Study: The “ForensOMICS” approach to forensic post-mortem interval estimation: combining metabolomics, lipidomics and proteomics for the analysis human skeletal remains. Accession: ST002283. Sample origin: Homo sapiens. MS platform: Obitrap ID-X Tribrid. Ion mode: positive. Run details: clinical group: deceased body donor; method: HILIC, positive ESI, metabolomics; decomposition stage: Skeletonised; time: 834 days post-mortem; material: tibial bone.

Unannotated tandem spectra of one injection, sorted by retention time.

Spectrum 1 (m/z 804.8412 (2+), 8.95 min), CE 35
+, up to 5%: 147.341,147.359,294.938,431.916,838.835. ++, 5 to 20%: 498.900,566.887,634.874,702.862,770.848. +++, 20 to 50%: 158.963,362.926,430.913. ++++, over 50%: 226.951.

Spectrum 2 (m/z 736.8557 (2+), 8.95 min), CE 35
+, up to 5%: 294.938,393.286,704.530. ++, 5 to 20%: 173.456,173.466,498.901,566.887,634.875,702.862,770.851. +++, 20 to 50%: 158.963,362.926,430.913. ++++, over 50%: 226.951.

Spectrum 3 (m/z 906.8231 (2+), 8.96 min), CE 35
+, up to 5%: 227.954,431.916,770.847,838.833. ++, 5 to 20%: 173.461,294.938,566.886,634.873,702.860. +++, 20 to 50%: 158.963,362.925,430.912,498.899. ++++, over 50%: 226.951.

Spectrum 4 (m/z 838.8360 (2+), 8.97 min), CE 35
+, up to 5%: 770.847,838.836. ++, 5 to 20%: 173.459,294.938,634.873,702.860. +++, 20 to 50%: 158.963,362.925,498.900,566.886. ++++, over 50%: 226.951,430.913.

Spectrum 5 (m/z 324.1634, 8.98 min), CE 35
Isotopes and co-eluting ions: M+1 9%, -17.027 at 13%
+, up to 5%: 106.080,118.861,263.903,307.136. ++++, over 50%: 324.163.

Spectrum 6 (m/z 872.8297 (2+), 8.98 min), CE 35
+, up to 5%: 294.938,974.812. ++, 5 to 20%: 173.463,498.900,566.887,634.874,702.860,770.848,838.834,906.821. +++, 20 to 50%: 158.963,362.926,430.913. ++++, over 50%: 226.951.

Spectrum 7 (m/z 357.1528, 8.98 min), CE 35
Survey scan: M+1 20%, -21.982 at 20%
+, up to 5%: 77.983,78.010,89.993,90.976,122.040,126.117,153.062,266.097,293.157. ++++, over 50%: 357.152.

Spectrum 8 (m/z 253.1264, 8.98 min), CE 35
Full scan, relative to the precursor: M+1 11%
+, up to 5%: 57.946,65.029,97.897,98.984,149.073,184.888,194.090,210.758. ++++, over 50%: 253.126.

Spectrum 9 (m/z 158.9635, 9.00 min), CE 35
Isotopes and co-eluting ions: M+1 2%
+, up to 5%: 62.981. ++++, over 50%: 90.976.

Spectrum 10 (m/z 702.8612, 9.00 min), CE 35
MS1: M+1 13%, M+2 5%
++, 5 to 20%: 294.937. +++, 20 to 50%: 90.976,158.963,362.925,430.912. ++++, over 50%: 226.951.

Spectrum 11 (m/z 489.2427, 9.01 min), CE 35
++, 5 to 20%: 79.924,80.947,89.033,160.133,196.810,220.201,253.260,352.773,437.385. +++, 20 to 50%: 90.976,158.963,216.922,226.951. ++++, over 50%: 489.243.

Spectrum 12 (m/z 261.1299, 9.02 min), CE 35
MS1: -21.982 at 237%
++, 5 to 20%: 109.065,112.915,209.126. ++++, over 50%: 261.130.
